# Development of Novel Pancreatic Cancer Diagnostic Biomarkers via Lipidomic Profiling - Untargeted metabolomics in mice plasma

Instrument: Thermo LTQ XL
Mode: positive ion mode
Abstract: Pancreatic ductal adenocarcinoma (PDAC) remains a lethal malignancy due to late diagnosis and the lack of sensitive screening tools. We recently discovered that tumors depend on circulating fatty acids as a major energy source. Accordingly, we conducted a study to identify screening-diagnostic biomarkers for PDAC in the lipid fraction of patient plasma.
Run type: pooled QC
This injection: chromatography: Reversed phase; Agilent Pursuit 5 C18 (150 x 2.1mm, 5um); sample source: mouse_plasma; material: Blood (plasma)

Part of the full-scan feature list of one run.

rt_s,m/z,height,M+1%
227,200.200,2.0e6,-
227,522.343,1.1e6,-
229,521.340,6.6e6,-
229,542.318,2.2e6,26
233,518.319,1.1e6,-
234,214.252,2.1e6,-
234,281.171,1.0e6,-
235,255.242,1.3e7,16
235,309.250,1.5e6,-
236,301.140,2.2e6,-
237,546.354,1.4e6,-
237,522.353,3.3e6,-
240,122.125,6.9e5,-
241,496.337,4.4e7,26
242,518.320,4.8e6,-
242,337.272,1.1e7,21
242,355.283,1.1e7,20
242,263.236,1.7e6,-
243,377.265,1.1e7,22
243,393.238,1.9e6,-
243,280.262,1.7e6,-
244,242.247,1.6e6,-
245,522.352,1.4e7,29
245,544.335,1.8e6,-
247,372.309,4.4e6,-
250,269.258,5.4e6,-
250,318.314,2.8e6,-
251,230.247,9.7e6,-
251,325.309,6.4e6,-
251,256.262,2.4e7,18
251,316.320,3.4e6,-
252,283.262,2.0e6,-
252,343.319,1.6e6,-
252,149.023,1.5e6,-
253,365.301,4.0e6,-
253,301.140,2.4e6,-
253,313.272,4.3e6,-
254,510.353,1.5e6,-
257,304.260,3.5e6,-
257,282.278,2.4e7,21
